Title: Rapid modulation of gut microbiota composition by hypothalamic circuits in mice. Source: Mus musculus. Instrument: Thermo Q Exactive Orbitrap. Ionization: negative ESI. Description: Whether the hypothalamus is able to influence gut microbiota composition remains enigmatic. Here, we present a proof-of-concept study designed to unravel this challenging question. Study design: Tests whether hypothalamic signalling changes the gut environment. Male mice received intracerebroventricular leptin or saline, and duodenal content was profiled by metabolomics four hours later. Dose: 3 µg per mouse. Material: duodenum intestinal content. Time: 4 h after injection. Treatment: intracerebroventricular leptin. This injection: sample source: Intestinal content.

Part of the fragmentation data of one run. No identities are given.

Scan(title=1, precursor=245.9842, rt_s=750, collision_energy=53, mz=[61.9884,158.1199,65.0500,136.1479], relInt=[100,4,3,3])

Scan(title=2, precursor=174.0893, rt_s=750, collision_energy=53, mz=[131.0839,61.9883,91.9908,155.9487,161.0181,62.9276], relInt=[100,14,9,8,7,6])

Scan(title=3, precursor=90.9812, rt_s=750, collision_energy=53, mz=[60.9356], relInt=[100])

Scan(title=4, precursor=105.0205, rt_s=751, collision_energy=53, mz=[59.0138,105.0209,91.9910,94.2032,58.2154], relInt=[100,35,32,19,15])

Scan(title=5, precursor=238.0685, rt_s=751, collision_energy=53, mz=[61.9884,91.9922,91.9696,62.9955,63.9360,97.0389], relInt=[100,16,8,8,7,7])

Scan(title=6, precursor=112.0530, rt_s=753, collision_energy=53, mz=[112.0532,91.9910,74.3607,67.4243,93.3882,59.3675,60.2100], relInt=[100,9,4,4,4,4,4])

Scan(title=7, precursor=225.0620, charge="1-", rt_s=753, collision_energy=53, mz=[91.9943,91.9889,103.6140,58.8153,76.3162,53.8122], relInt=[100,99,96,93,84,75])

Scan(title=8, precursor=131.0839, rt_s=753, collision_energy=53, mz=[131.0836,91.9890,101.3565,53.6019,123.7586,53.5212,52.5218], relInt=[100,18,18,17,16,15,13])

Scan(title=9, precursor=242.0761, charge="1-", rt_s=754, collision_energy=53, mz=[131.0840,171.7829,83.1954,52.9323,129.7959,60.6640,95.5801,54.1382,55.5597,61.4366,59.3210], relInt=[100,17,16,15,13,12,12,11,11,11,11])

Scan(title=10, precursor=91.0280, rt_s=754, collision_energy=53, mz=[77.9008,63.8155,54.9871,57.1960], relInt=[100,78,70,64])

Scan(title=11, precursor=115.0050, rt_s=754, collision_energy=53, mz=[91.9918,63.0224,84.8986,53.9505], relInt=[100,48,47,45])

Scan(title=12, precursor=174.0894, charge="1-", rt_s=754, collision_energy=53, mz=[132.0874,74.0251,131.0479,91.9904,154.0028,151.8470,110.1285], relInt=[100,67,41,31,24,23,20])

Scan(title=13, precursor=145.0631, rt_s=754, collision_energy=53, mz=[67.0948,132.9845,90.2009,57.8186,54.2818,52.3922], relInt=[100,94,88,83,74,73])

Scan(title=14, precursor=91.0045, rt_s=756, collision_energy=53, mz=[72.4465,86.2004,87.4760,65.8017,67.4914,59.1985,59.1321], relInt=[100,98,95,91,79,78,76])

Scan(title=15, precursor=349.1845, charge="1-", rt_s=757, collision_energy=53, mz=[131.0838,91.9915,290.2510,121.0479,343.6996,51.0282], relInt=[100,16,13,13,12,9])

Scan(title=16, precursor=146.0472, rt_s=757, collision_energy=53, mz=[128.0371,117.6188,102.0573,143.4195,146.0478,52.6188,90.7117,65.8512,57.3891,86.5275], relInt=[100,76,71,64,61,57,57,54,52,52])

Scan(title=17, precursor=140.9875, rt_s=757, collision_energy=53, mz=[61.3237,89.9907,71.1576,111.6558,135.0495,68.7990,59.7967,132.2382,63.3968,76.5457,86.6966,71.5876,54.2910,56.7026], relInt=[100,100,100,98,97,92,90,89,88,88,87,81,81,80])

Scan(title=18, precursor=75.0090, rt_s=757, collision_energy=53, mz=[75.0091,71.3696,63.0372,55.2752], relInt=[100,9,8,8])

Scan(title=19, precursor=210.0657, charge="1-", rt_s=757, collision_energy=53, mz=[131.0840,121.9579,86.1091,60.9113], relInt=[100,32,30,29])

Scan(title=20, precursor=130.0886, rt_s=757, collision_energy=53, mz=[61.9883,130.0887,88.0410,117.0417], relInt=[100,27,22,20])

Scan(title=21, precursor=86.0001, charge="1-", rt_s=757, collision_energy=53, mz=[86.0003,64.0211,73.4864,57.8028,53.8405,55.6372], relInt=[100,21,17,17,16,15])

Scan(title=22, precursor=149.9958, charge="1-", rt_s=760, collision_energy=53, mz=[149.9964,75.6986,89.3599,71.2538,54.8989,59.0595,93.7361], relInt=[100,50,45,44,44,44,42])

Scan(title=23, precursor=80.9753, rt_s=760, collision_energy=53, mz=[63.6586,66.7125], relInt=[100,86])

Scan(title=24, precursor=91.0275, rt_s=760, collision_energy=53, mz=[89.3625,73.4146,54.4442,50.9089,56.8804,51.7438], relInt=[100,92,91,84,83,82])

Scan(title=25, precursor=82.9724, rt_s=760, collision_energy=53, mz=[57.2646,71.3612,50.6202,50.3594], relInt=[100,94,87,78])

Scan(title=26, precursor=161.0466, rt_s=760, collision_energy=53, mz=[91.9930,55.7367,54.6233,118.8597,86.4611,50.4070], relInt=[100,49,47,47,45,44])

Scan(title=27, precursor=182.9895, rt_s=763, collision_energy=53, mz=[68.9959,112.9871], relInt=[100,24])

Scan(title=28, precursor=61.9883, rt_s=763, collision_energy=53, mz=[61.9883], relInt=[100])

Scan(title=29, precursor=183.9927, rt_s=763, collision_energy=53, mz=[68.9958,69.9992,91.9908,113.9901,66.9976], relInt=[100,72,15,15,13])

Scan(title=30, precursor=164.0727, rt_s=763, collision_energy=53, mz=[91.9902,147.0465,102.8646,114.0933,111.9118,125.1494], relInt=[100,57,48,45,44,42])

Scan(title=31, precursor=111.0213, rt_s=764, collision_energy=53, mz=[78.9594,111.0216,73.0361,92.1113], relInt=[100,44,13,12])

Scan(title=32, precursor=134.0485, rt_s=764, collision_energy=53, mz=[134.0487,107.0375,116.0082,91.9936,72.0175,79.1116,71.0141,68.9142,65.0065], relInt=[100,63,60,33,26,23,22,21,21])

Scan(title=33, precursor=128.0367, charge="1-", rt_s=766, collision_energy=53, mz=[128.0369,91.9893,91.9941,125.0846,75.9972,66.0542], relInt=[100,23,11,10,9,8])

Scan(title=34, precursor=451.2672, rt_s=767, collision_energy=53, mz=[78.9595,451.2688,140.0134,110.0739,91.9916,214.0497,93.0468,169.0125,93.8738], relInt=[100,22,13,12,10,9,8,5,5])

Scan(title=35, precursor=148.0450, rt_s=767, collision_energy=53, mz=[91.9896,129.9124,129.9219,52.0085,125.8642,68.9485,53.9577], relInt=[100,54,52,47,46,45,37])

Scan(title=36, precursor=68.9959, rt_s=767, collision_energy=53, mz=[57.4856,53.5837,54.7203], relInt=[100,88,79])

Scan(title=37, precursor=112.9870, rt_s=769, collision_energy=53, mz=[68.9958,112.9870,72.7337,50.2586], relInt=[100,2,1,1])

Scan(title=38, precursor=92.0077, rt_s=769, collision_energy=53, mz=[58.4752,82.0224,60.9445,84.9597,61.1850,52.5445,56.5409,67.2533], relInt=[100,99,93,91,83,81,79,77])

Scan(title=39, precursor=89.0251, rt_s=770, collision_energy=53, mz=[89.0251,71.0140,58.9599,59.0060], relInt=[100,2,2,2])

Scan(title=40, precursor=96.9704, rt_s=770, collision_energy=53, mz=[78.9595,96.9707], relInt=[100,9])

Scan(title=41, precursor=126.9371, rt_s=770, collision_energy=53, mz=[82.9467,97.7451,101.6970,74.9387], relInt=[100,15,13,12])

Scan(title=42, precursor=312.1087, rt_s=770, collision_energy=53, mz=[78.9594,134.0487,136.0787,91.9928,106.0434,140.0131,59.0137,62.9983], relInt=[100,21,13,13,9,9,7,7])

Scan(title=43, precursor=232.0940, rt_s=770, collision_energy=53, mz=[99.9268,91.9915,115.9223,74.0250,150.9081,125.9355,100.9346], relInt=[100,29,16,13,12,11,10])

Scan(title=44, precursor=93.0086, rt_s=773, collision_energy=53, mz=[64.0068,65.9986,58.0393,69.8796], relInt=[100,89,77,73])

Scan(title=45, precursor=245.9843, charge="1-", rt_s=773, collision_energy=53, mz=[61.9883,91.9900,68.9959,50.0493], relInt=[100,2,2,1])

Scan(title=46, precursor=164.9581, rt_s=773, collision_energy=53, mz=[78.9594,96.9706,91.9920,120.0924,59.0644], relInt=[100,20,6,4,3])

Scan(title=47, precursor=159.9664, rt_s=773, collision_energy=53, mz=[61.9883,78.9595,78.5863,104.2030], relInt=[100,19,5,5])

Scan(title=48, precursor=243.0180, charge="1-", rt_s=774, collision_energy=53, mz=[78.9594,59.0140,91.9910,156.1339,192.8751,183.2330], relInt=[100,92,83,39,39,38])

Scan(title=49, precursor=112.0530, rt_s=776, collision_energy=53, mz=[112.0531,81.9808,61.7124,53.0200], relInt=[100,3,3,3])

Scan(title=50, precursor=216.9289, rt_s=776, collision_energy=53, mz=[78.9595,96.9707,91.9886,91.9933,81.0980], relInt=[100,13,5,5,4])

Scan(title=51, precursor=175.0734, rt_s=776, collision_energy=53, mz=[78.9594,87.0097,91.9905,73.7046,83.2293,59.1913,83.4611,56.5075], relInt=[100,16,12,11,10,9,8,8])

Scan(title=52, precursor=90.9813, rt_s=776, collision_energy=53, mz=[57.6682,57.1697,57.7478,53.0889], relInt=[100,99,98,95])

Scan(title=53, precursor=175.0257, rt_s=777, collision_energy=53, mz=[78.9595,87.0096,91.9897,145.0633,144.1507,56.0859], relInt=[100,17,12,11,9,8])

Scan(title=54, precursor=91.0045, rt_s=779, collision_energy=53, mz=[64.2813,72.3879,80.1150], relInt=[100,99,98])

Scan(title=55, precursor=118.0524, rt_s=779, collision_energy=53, mz=[74.0250,72.0093,118.0526,91.9918], relInt=[100,67,39,17])

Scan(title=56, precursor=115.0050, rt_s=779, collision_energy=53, mz=[91.9908,102.7972,96.9530,84.3360,80.3002,75.8666,70.8192,90.6871,56.6855], relInt=[100,93,90,87,84,84,82,82,74])

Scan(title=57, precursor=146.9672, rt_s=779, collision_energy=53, mz=[61.9884,91.9912,73.8853,82.9370], relInt=[100,10,5,5])

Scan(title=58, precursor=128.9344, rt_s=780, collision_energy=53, mz=[84.9437,86.7248,102.4684,91.9904,56.3350], relInt=[100,26,25,25,19])

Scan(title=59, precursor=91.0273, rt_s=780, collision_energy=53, mz=[61.8671,72.9935,51.0174,51.1751], relInt=[100,95,88,84])

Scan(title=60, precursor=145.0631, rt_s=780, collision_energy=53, mz=[91.9913,131.9908,123.0463,55.9939], relInt=[100,60,55,50])
